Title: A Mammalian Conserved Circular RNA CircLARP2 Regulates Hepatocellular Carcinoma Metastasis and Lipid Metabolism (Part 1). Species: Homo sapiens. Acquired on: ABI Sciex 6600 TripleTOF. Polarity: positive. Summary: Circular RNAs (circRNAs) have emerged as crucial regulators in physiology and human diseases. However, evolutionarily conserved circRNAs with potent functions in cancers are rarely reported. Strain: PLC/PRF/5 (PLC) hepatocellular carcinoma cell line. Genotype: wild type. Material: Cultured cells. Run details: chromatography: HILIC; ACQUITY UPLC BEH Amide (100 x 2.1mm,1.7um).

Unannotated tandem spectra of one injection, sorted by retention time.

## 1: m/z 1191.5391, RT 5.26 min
|mz|abundance|
|---|---|
|1171.0764|27|
|1089.0415|27|
|1088.9767|36|
|1007.0310|36|
|925.0223|27|
|924.9838|45|
|843.0449|53|
|761.0510|27|
|761.0278|27|
|760.9968|27|
|679.0226|36|
|678.9823|36|
|597.0398|27|
|597.0123|45|
|596.9711|27|
|516.0209|18|
|515.0063|100|
|433.0260|27|
|432.9968|45|
|269.0075|18|
|269.0006|45|
|187.0028|27|

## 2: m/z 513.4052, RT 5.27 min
|mz|abundance|
|---|---|
|431.2325|100|
|431.2237|100|
|430.9640|50|
|269.0098|50|
|267.0337|50|
|266.9694|50|
|225.8361|50|
|224.0047|50|
|186.9893|50|
|185.0345|100|
|104.9866|50|

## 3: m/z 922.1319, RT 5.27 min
|mz|abundance|
|---|---|
|843.0367|67|
|843.0040|67|
|837.0334|67|
|758.0187|67|
|755.0233|67|
|754.9847|67|
|672.9978|67|
|597.0123|67|
|594.0153|33|
|590.9949|33|
|590.9778|33|
|534.0548|33|
|515.0446|33|
|514.9967|100|
|509.0031|33|
|508.9714|100|
|432.9909|67|
|351.0145|67|
|347.9882|33|
|344.9801|33|
|269.0098|67|
|268.9914|67|

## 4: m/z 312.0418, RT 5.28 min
|mz|abundance|
|---|---|
|148.0363|100|

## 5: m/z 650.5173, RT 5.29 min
|mz|abundance|
|---|---|
|622.0204|8|
|621.9783|24|
|620.9764|32|
|540.0103|10|
|539.9711|18|
|538.9920|38|
|457.9790|20|
|456.9781|35|
|433.0198|13|
|375.9637|8|
|375.0107|5|
|374.9644|39|
|293.9732|5|
|293.9539|5|
|292.9645|42|
|270.0038|24|
|269.0119|66|
|187.9936|10|
|187.0007|100|
|128.9538|8|
|106.0026|5|
|104.9937|96|

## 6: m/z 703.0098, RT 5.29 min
|mz|abundance|
|---|---|
|538.9691|15|
|456.9691|36|
|374.9590|42|
|292.9573|100|
|268.9934|3|
|128.9554|11|

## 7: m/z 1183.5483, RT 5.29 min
|mz|abundance|
|---|---|
|1113.9680|26|
|1113.0349|39|
|1113.0067|90|
|1032.0034|23|
|1030.9745|27|
|1030.9609|39|
|1007.0479|23|
|1007.0078|23|
|949.0016|53|
|948.9496|34|
|926.0004|23|
|925.0043|28|
|924.9786|23|
|844.0154|23|
|842.9951|44|
|761.0154|32|
|679.0256|39|
|597.0221|31|
|515.0026|100|
|433.0081|23|
|432.9876|23|
|268.9865|19|

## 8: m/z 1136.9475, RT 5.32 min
|mz|abundance|
|---|---|
|1136.9506|56|
|1054.9454|93|
|972.9564|100|
|925.0265|7|
|924.9923|7|
|891.0214|7|
|890.9459|36|
|842.9999|7|
|808.9805|20|
|808.9245|16|
|761.0355|7|
|760.9890|7|
|726.9365|7|
|679.0298|7|
|679.0079|7|
|644.9171|10|
|597.0192|10|
|515.0190|13|
|514.9935|14|
|433.0085|10|
|432.9821|12|
|269.0006|10|

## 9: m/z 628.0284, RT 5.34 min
|mz|abundance|
|---|---|
|486.1380|66|
|485.9924|66|
|464.0164|34|
|432.9907|34|
|389.9632|34|
|382.0343|100|
|382.0178|100|
|381.9821|34|
|381.0681|34|
|321.9906|34|
|299.9715|34|
|299.0182|34|
|292.9647|34|
|269.9901|34|
|269.0028|100|
|268.9866|66|
|267.9988|34|
|267.9827|66|
|226.9862|66|
|225.9669|34|
|186.9969|66|
|128.9523|100|

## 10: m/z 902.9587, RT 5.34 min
|mz|abundance|
|---|---|
|738.9921|60|
|738.9539|60|
|678.9417|40|
|656.9738|60|
|656.9485|40|
|597.0052|40|
|575.0343|60|
|574.9905|40|
|574.9299|60|
|515.0283|60|
|515.0060|100|
|514.9805|40|
|493.0187|40|
|493.0000|60|
|492.9844|40|
|492.9688|79|
|492.9220|40|
|448.9900|40|
|433.0287|40|
|432.9907|79|
|410.9506|40|
|268.9935|100|

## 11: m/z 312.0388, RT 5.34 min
|mz|abundance|
|---|---|
|148.0329|100|

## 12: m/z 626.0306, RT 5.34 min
|mz|abundance|
|---|---|
|594.9705|30|
|594.9156|30|
|572.9500|15|
|512.9668|30|
|512.9381|30|
|512.9127|15|
|490.9768|15|
|490.9519|45|
|462.0235|15|
|433.0284|15|
|432.9933|15|
|408.9558|15|
|408.9416|30|
|408.9274|15|
|298.0129|59|
|269.0072|100|
|268.9842|45|
|186.9949|45|
|134.0147|15|
|104.9908|45|

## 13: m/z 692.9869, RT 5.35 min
|mz|abundance|
|---|---|
|633.2892|24|
|529.0067|12|
|528.9776|12|
|515.0280|12|
|514.9738|12|
|447.0326|12|
|447.0148|12|
|446.9791|36|
|433.0255|24|
|432.9875|36|
|374.9752|12|
|364.9962|24|
|351.0009|24|
|292.9428|12|
|283.0253|12|
|283.0159|36|
|282.9804|91|
|269.0026|100|
|268.1666|12|
|186.9834|12|
|118.9678|12|
|104.9908|12|

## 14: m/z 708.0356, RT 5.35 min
|mz|abundance|
|---|---|
|676.9581|17|
|676.9362|17|
|654.9399|11|
|594.9705|11|
|594.9431|22|
|594.9225|11|
|572.9534|11|
|544.0473|17|
|462.0386|17|
|462.0084|11|
|432.9992|17|
|432.9875|17|
|350.9851|11|
|298.0250|34|
|298.0056|17|
|270.0061|11|
|269.0210|6|
|268.9934|100|
|268.9680|11|
|186.9949|43|
|134.0163|11|
|104.9951|28|

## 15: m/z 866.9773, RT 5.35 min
|mz|abundance|
|---|---|
|784.9677|20|
|702.9683|65|
|620.9623|100|
|538.9755|85|
|456.9660|35|
|374.9616|26|
|292.9548|17|
|268.9980|12|
|186.9930|6|

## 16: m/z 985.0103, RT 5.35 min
|mz|abundance|
|---|---|
|925.0383|100|
|924.9314|50|
|843.0071|50|
|842.9908|50|
|842.9377|50|
|820.9379|50|
|785.0071|50|
|760.9455|50|
|738.9802|75|
|678.9815|75|
|656.9877|75|
|656.9517|50|
|620.9868|75|
|538.9592|50|
|515.0376|50|
|515.0057|75|
|433.9998|50|
|433.0168|50|
|432.9992|50|
|432.9875|50|
|269.0210|25|
|268.9980|50|

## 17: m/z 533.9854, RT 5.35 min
|mz|abundance|
|---|---|
|370.0743|50|
|287.9782|50|
|286.9775|50|
|206.0443|100|
|206.0282|50|
|204.9686|50|
|120.9656|50|

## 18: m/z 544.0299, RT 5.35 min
|mz|abundance|
|---|---|
|490.9675|22|
|408.9700|11|
|408.9501|22|
|408.9302|22|
|326.9490|22|
|298.0274|44|
|269.0095|11|
|268.9911|22|
|268.9749|11|
|244.9334|11|
|216.0197|22|
|186.9949|22|
|134.0196|100|
|104.9879|11|

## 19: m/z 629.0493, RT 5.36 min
|mz|abundance|
|---|---|
|487.0366|48|
|486.9994|32|
|465.0732|16|
|465.0398|16|
|426.9792|16|
|405.0691|16|
|405.0125|80|
|404.9842|16|
|383.1115|16|
|383.0922|16|
|383.0620|32|
|383.0399|80|
|323.0579|16|
|323.0427|32|
|323.0099|80|
|301.0724|16|
|301.0529|32|
|301.0432|100|
|284.9672|48|
|268.9842|32|
|219.0269|32|

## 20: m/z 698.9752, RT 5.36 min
|mz|abundance|
|---|---|
|636.9050|33|
|620.9728|33|
|620.9518|33|
|557.1374|33|
|538.9592|33|
|535.0613|33|
|433.0021|33|
|289.1120|33|
|284.9861|67|
|284.9601|67|
|269.0095|67|
|268.9957|67|
|202.9577|67|
|187.0007|100|
|104.9937|67|

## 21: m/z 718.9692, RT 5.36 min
|mz|abundance|
|---|---|
|676.9800|40|
|676.9216|40|
|554.9703|40|
|554.9240|40|
|495.0392|60|
|472.9979|40|
|472.9796|40|
|472.9123|40|
|413.0381|60|
|391.0126|80|
|390.9793|60|
|390.9376|20|
|374.9589|20|
|308.9550|40|
|308.9254|100|
|308.9131|20|
|292.9693|20|
|292.9572|40|
|268.9934|80|
|226.9840|40|
|186.9930|60|
|104.9937|20|

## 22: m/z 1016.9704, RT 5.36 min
|mz|abundance|
|---|---|
|935.0447|67|
|934.9416|67|
|852.9753|100|
|852.9138|67|
|784.9441|33|
|771.0339|33|
|770.9832|67|
|770.9169|33|
|760.9688|33|
|702.9683|33|
|702.9459|33|
|688.9777|67|
|688.9518|100|
|678.9998|33|
|620.9518|33|
|606.9514|33|
|597.0151|33|
|538.9396|33|
|533.9990|33|
|514.9833|67|
|269.0072|33|
|268.9865|33|

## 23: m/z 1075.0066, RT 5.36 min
|mz|abundance|
|---|---|
|925.0084|60|
|911.0518|60|
|911.0051|100|
|910.9627|60|
|843.0153|80|
|829.0303|60|
|828.9899|80|
|761.0463|60|
|761.0230|60|
|760.9998|60|
|747.0585|60|
|747.0047|80|
|746.9663|60|
|679.0145|60|
|665.0226|60|
|664.9719|40|
|597.0254|80|
|583.0275|40|
|515.0216|40|
|515.0025|80|
|432.9963|80|
|269.0003|40|

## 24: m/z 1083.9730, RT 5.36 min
|mz|abundance|
|---|---|
|1043.0155|20|
|1002.0372|20|
|1001.9705|40|
|1001.9171|20|
|961.4703|20|
|961.0303|20|
|961.0129|20|
|960.9650|100|
|920.4581|20|
|920.0104|40|
|919.9551|67|
|878.9767|20|
|860.0283|20|
|837.9718|20|
|673.9926|10|
|515.0471|10|
|433.0343|20|
|350.9930|10|
|268.9911|30|
|268.9888|20|
|186.9930|10|
|104.9879|10|

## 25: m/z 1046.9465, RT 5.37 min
|mz|abundance|
|---|---|
|964.9808|62|
|949.0270|24|
|948.9708|18|
|882.9722|100|
|866.9776|35|
|801.0293|18|
|801.0015|49|
|800.9457|92|
|785.0226|18|
|784.9793|37|
|718.9519|46|
|718.9218|71|
|702.9531|24|
|597.0355|12|
|538.9590|12|
|516.0106|12|
|515.0278|12|
|515.0087|18|
|514.9960|24|
|456.9719|12|
|432.9991|12|
|268.9979|24|

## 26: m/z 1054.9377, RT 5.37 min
|mz|abundance|
|---|---|
|1054.9440|62|
|995.2294|9|
|972.9287|76|
|931.9832|9|
|931.8931|9|
|925.0337|9|
|891.0536|9|
|890.9404|100|
|808.9793|22|
|808.9153|57|
|761.0305|9|
|726.9543|22|
|726.9392|26|
|726.9241|18|
|726.8937|9|
|679.0179|9|
|644.9269|13|
|597.0149|9|
|515.0215|9|
|514.9991|9|
|432.9903|9|
|268.9864|9|

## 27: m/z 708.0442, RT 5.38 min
|mz|abundance|
|---|---|
|676.9104|19|
|594.9291|11|
|572.9498|11|
|544.0373|15|
|515.0151|11|
|462.0475|15|
|462.0173|24|
|433.0166|15|
|432.9962|15|
|430.9255|8|
|408.9670|11|
|380.0452|11|
|380.0260|8|
|351.0166|8|
|350.9929|8|
|326.0450|8|
|298.0225|64|
|269.0002|100|
|187.9993|8|
|186.9929|59|
|134.0147|8|
|104.9936|20|

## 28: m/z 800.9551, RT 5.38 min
|mz|abundance|
|---|---|
|636.9757|36|
|636.9331|48|
|554.9668|84|
|554.9403|100|
|554.9039|24|
|538.9917|60|
|514.9960|24|
|495.0390|24|
|494.0266|24|
|473.0161|36|
|472.9672|36|
|472.9153|36|
|456.9779|24|
|390.9847|24|
|390.9653|24|
|390.9319|24|
|390.9180|24|
|374.9642|24|
|308.9475|24|
|308.9377|60|
|292.9619|24|
|268.9933|74|

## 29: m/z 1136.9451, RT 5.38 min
|mz|abundance|
|---|---|
|1136.9536|46|
|1095.9977|8|
|1095.9326|5|
|1054.9668|73|
|1013.9980|5|
|1013.9667|8|
|1013.9265|8|
|973.0471|8|
|972.9725|100|
|972.8805|35|
|891.0117|11|
|890.9279|31|
|890.8943|20|
|843.0110|5|
|808.9393|11|
|808.9034|11|
|760.9918|8|
|726.9581|8|
|644.9412|5|
|644.9197|5|
|269.0048|5|

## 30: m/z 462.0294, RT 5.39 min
|mz|abundance|
|---|---|
|432.1639|11|
|341.0114|22|
|298.0303|11|
|269.0052|11|
|216.0159|11|
|186.9913|11|
|147.0567|11|
|134.0230|100|
|128.9556|22|
|104.9924|11|

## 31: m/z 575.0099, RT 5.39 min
|mz|abundance|
|---|---|
|493.1907|25|
|471.1239|25|
|411.0107|25|
|410.9594|25|
|350.9014|25|
|329.0312|50|
|269.0052|75|
|246.9435|50|
|244.9513|25|
|186.9951|100|

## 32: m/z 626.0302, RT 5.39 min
|mz|abundance|
|---|---|
|594.9644|35|
|594.9404|53|
|512.9357|88|
|408.9819|18|
|408.9422|53|
|350.9909|35|
|348.9352|18|
|326.9368|18|
|298.0206|87|
|298.0060|35|
|269.9972|18|
|269.0237|35|
|269.0030|100|
|244.9491|18|
|216.0221|18|
|187.9976|18|
|186.9990|88|
|186.9913|88|
|134.0279|53|
|134.0116|35|
|134.0051|18|
|104.9952|53|

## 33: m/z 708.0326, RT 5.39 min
|mz|abundance|
|---|---|
|676.9700|20|
|676.9481|40|
|594.9336|20|
|572.9407|20|
|512.9515|20|
|490.9214|10|
|462.0604|20|
|462.0362|30|
|435.0022|10|
|433.0320|30|
|433.0056|10|
|432.9910|20|
|408.9336|10|
|326.9444|10|
|298.0448|10|
|298.0157|100|
|269.9995|10|
|269.0145|50|
|268.9984|69|
|186.9932|57|
|186.9817|20|
|104.9866|20|

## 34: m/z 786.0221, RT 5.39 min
|mz|abundance|
|---|---|
|703.9979|11|
|703.9495|11|
|622.0141|15|
|621.9896|45|
|620.9631|15|
|539.9685|100|
|539.0154|11|
|538.9502|35|
|457.9795|48|
|456.9847|36|
|456.9606|54|
|375.9778|24|
|375.9614|33|
|374.9621|51|
|374.9403|19|
|293.9639|32|
|292.9576|31|
|270.0018|7|
|269.0006|19|
|186.9971|15|
|128.9476|7|
|104.9881|7|

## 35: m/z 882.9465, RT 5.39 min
|mz|abundance|
|---|---|
|800.9590|60|
|718.9757|100|
|718.9343|80|
|718.9003|40|
|702.9581|80|
|637.0087|100|
|636.9944|40|
|636.9661|80|
|636.9342|60|
|620.9807|60|
|620.9561|40|
|620.9246|40|
|554.9512|60|
|554.9280|100|
|554.9015|40|
|538.9763|60|
|472.9405|40|
|456.9547|40|
|432.9998|40|
|308.9258|40|
|269.0052|60|
|268.9891|40|

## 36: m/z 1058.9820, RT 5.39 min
|mz|abundance|
|---|---|
|976.9319|100|
|969.4008|50|
|936.4990|50|
|936.4302|50|
|935.9529|100|
|895.4650|50|
|895.0319|50|
|894.9310|50|
|812.9784|50|
|730.9696|50|
|679.0081|50|
|514.9809|50|
|433.0027|100|
|269.0076|50|
|268.9984|100|

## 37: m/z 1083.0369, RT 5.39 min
|mz|abundance|
|---|---|
|1023.0273|100|
|1000.9579|100|
|925.0182|50|
|919.0743|100|
|919.0359|50|
|918.9763|100|
|918.9465|100|
|858.9789|50|
|858.9666|100|
|836.9807|50|
|836.9522|50|
|755.0118|50|
|754.9964|100|
|695.0114|50|
|678.9861|50|
|672.9724|50|
|597.0331|50|
|597.0125|50|
|591.0053|50|
|514.9968|50|
|433.0086|50|
|269.0099|50|

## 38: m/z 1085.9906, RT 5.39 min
|mz|abundance|
|---|---|
|1026.0049|67|
|1006.9509|33|
|1004.0457|33|
|1004.0279|33|
|1003.9656|33|
|1003.9299|67|
|922.0460|67|
|922.0118|100|
|840.0366|33|
|761.0512|33|
|515.9987|33|
|514.9968|100|
|433.0115|67|
|269.0030|33|
|268.9822|33|

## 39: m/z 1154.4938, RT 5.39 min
|mz|abundance|
|---|---|
|1114.0303|50|
|1113.9974|50|
|1112.9705|50|
|1032.0271|50|
|1031.4359|50|
|1031.0117|50|
|1030.9801|50|
|949.0027|50|
|948.9680|50|
|908.5057|50|
|679.0264|50|
|678.9897|50|
|516.0369|50|
|515.0319|50|
|515.0096|100|
|433.0349|25|
|432.9910|50|
|432.9735|25|
|269.9972|25|
|269.0122|75|
|268.9914|50|
|268.9776|25|

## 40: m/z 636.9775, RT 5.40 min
|mz|abundance|
|---|---|
|594.9576|40|
|594.9404|40|
|495.0618|20|
|495.0336|20|
|494.0430|20|
|413.0473|40|
|412.0398|20|
|391.0215|40|
|390.9965|40|
|390.9492|40|
|308.9703|20|
|308.9406|80|
|308.9258|60|
|292.9769|20|
|292.9673|100|
|269.0168|40|
|268.9937|20|
|227.0033|20|
|226.9906|40|
|144.9276|40|
|144.9174|20|
|104.9967|20|

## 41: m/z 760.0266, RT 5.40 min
|mz|abundance|
|---|---|
|700.1888|33|
|676.9408|33|
|618.0182|100|
|617.9938|67|
|535.9954|33|
|514.0406|33|
|514.0183|33|
|453.9916|33|
|432.0266|67|
|432.0033|100|
|269.0168|100|
|268.9960|67|
|186.9971|33|

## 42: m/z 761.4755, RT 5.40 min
|mz|abundance|
|---|---|
|515.0128|33|
|433.0056|61|
|351.0040|9|
|268.9984|100|
|186.9932|13|
|104.9924|6|

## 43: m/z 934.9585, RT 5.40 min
|mz|abundance|
|---|---|
|853.0011|50|
|852.9559|50|
|843.0083|50|
|771.0076|100|
|770.9062|50|
|703.0102|50|
|702.9804|100|
|688.9675|50|
|688.9528|100|
|620.9841|50|
|620.9491|50|
|606.9592|100|
|606.9349|50|
|596.9987|50|
|538.9763|100|
|530.9549|50|
|524.9654|50|
|524.9365|50|
|515.0064|50|
|514.9904|100|
|268.9984|100|
|268.9822|50|

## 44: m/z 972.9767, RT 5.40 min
|mz|abundance|
|---|---|
|939.0163|5|
|891.0342|9|
|890.9335|36|
|850.4584|5|
|849.9463|9|
|849.8930|5|
|809.0326|5|
|808.9606|100|
|808.9127|25|
|767.9750|5|
|767.9360|5|
|760.9891|5|
|726.9745|31|
|726.9404|27|
|644.9672|5|
|644.9458|14|
|644.9137|18|
|562.9311|5|
|562.9144|5|
|480.9348|5|
|268.9845|5|

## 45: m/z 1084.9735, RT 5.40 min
|mz|abundance|
|---|---|
|1084.9740|50|
|1043.9657|50|
|1002.9640|50|
|1002.9240|50|
|962.0338|50|
|961.9728|100|
|961.9554|50|
|920.9795|50|
|920.9411|50|
|920.4465|50|
|890.9083|50|
|879.9531|50|
|860.9940|50|
|843.0450|50|
|515.0032|50|
|433.0144|100|
|269.0006|50|
|104.9866|50|

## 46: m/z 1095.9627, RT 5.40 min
|mz|abundance|
|---|---|
|1054.9822|67|
|1054.9229|67|
|1013.9684|100|
|1013.9236|67|
|972.9654|67|
|972.8865|33|
|931.9977|33|
|931.9419|33|
|890.9419|33|
|768.0373|33|
|679.0154|33|
|269.0006|33|
|186.9913|33|

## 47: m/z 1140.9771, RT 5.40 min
|mz|abundance|
|---|---|
|1099.9574|50|
|1059.0345|50|
|1020.8935|50|
|977.0724|50|
|976.9977|100|
|916.9241|50|
|895.0235|50|
|894.9352|50|
|812.9464|50|
|514.9968|100|
|432.9910|50|
|268.9960|50|

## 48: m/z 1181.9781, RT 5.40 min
|mz|abundance|
|---|---|
|1100.0413|50|
|1099.9341|50|
|1018.0489|100|
|1018.0085|100|
|1017.9413|50|
|1017.9144|50|
|1017.0269|50|
|597.0228|100|
|515.0414|50|
|514.9937|50|

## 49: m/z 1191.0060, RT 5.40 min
|mz|abundance|
|---|---|
|1108.9471|100|
|1030.9215|100|
|1026.9233|100|
|1007.0223|100|
|1006.9911|100|
|925.0695|100|
|843.0287|100|
|761.0125|50|
|760.9853|100|
|694.9706|50|
|679.0593|50|
|679.0374|50|
|679.0081|50|
|597.0090|50|
|596.9884|50|
|530.9905|50|
|530.9581|50|
|515.0383|50|
|514.9937|100|
|433.0173|50|
|366.9672|50|
|268.9891|50|

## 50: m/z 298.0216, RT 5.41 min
|mz|abundance|
|---|---|
|134.0278|75|
|134.0164|100|

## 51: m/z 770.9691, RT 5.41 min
|mz|abundance|
|---|---|
|644.9418|33|
|606.9554|33|
|538.9760|67|
|524.9426|67|
|514.9933|33|
|456.9694|67|
|456.9514|33|
|442.9482|33|
|374.9810|33|
|374.9510|67|
|292.9623|100|
|292.9286|33|
|268.9821|33|
|187.0008|33|
|128.9539|33|

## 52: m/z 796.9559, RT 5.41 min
|mz|abundance|
|---|---|
|586.8888|19|
|572.9774|19|
|572.9639|57|
|538.9825|19|
|515.0125|19|
|490.9492|19|
|432.9966|19|
|408.9362|19|
|374.9510|19|
|292.9503|19|
|270.0086|38|
|268.9890|100|
|268.9751|19|
|187.0027|76|
|186.9950|95|
|128.9587|38|

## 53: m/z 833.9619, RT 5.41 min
|mz|abundance|
|---|---|
|808.9722|50|
|804.3505|50|
|640.1616|50|
|586.8854|50|
|586.8650|50|
|506.0114|50|
|456.9574|50|
|432.9966|50|
|284.9911|50|
|284.9674|100|
|269.0143|50|
|268.9890|50|
|186.9970|100|
|104.9909|100|

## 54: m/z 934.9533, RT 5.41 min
|mz|abundance|
|---|---|
|866.9661|67|
|852.9883|67|
|852.9308|67|
|784.9919|33|
|784.9565|100|
|770.9643|67|
|770.9291|100|
|770.8862|33|
|702.9986|33|
|702.9576|67|
|688.9561|67|
|688.9155|33|
|620.9978|67|
|620.9662|67|
|620.9453|33|
|606.9830|67|
|606.9554|67|
|606.9346|33|
|538.9662|67|
|442.9511|67|
|269.0120|67|
|268.9936|67|

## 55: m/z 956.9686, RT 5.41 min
|mz|abundance|
|---|---|
|694.9850|25|
|694.9479|25|
|679.0113|25|
|546.9391|25|
|531.0031|25|
|530.9611|25|
|515.0252|25|
|514.9901|25|
|464.9978|25|
|464.9523|25|
|448.9781|50|
|448.9543|25|
|432.9995|25|
|432.9761|25|
|351.0091|25|
|284.9603|75|
|269.0074|100|
|268.9843|75|
|202.9779|25|
|202.9639|50|
|186.9931|50|
|104.9937|25|

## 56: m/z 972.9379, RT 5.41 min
|mz|abundance|
|---|---|
|890.9623|68|
|890.9330|66|
|849.9581|21|
|808.9882|37|
|808.9402|100|
|808.8842|21|
|767.9278|7|
|761.0159|7|
|727.0157|14|
|726.9551|60|
|726.9172|70|
|645.0489|7|
|644.9739|14|
|644.9454|35|
|644.9169|35|
|597.0087|7|
|562.9574|14|
|562.9074|7|
|514.9806|7|
|432.9966|7|
|316.9222|7|
|268.9959|21|

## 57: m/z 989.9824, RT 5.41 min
|mz|abundance|
|---|---|
|948.9935|14|
|948.9588|14|
|866.9868|26|
|866.9454|14|
|826.0275|14|
|825.9952|14|
|784.9723|18|
|784.9487|22|
|703.0209|14|
|702.9614|14|
|597.0190|14|
|538.9662|14|
|515.0411|13|
|515.0125|27|
|433.9884|9|
|433.0171|42|
|433.0025|62|
|350.9933|14|
|270.0017|14|
|269.0028|100|
|186.9970|36|
|104.9894|9|

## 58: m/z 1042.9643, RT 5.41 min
|mz|abundance|
|---|---|
|960.9657|56|
|922.9374|19|
|919.9941|19|
|919.9728|70|
|919.9216|25|
|878.9774|100|
|878.9525|31|
|842.9915|13|
|837.9846|13|
|837.9399|13|
|796.9628|13|
|796.9429|13|
|761.0004|13|
|597.0361|13|
|597.0018|13|
|515.0316|13|
|515.0061|25|
|432.9966|31|
|351.0117|13|
|269.0166|19|
|269.0028|43|
|268.9821|25|

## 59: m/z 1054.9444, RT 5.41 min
|mz|abundance|
|---|---|
|972.9473|100|
|972.8903|36|
|931.9971|9|
|931.9756|14|
|890.9666|48|
|890.9330|94|
|890.8911|23|
|808.9722|9|
|808.9482|23|
|808.9122|25|
|808.8802|9|
|726.9665|5|
|726.9400|19|
|680.0370|5|
|644.9490|5|
|644.9383|9|
|515.0156|9|
|433.0229|5|
|432.9937|5|
|269.0120|5|
|269.0005|9|
|186.9970|5|

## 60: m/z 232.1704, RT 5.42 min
|mz|abundance|
|---|---|
|232.1729|37|
|161.1068|12|
|161.0943|37|
|161.0836|100|
|160.0793|25|
|133.0843|12|
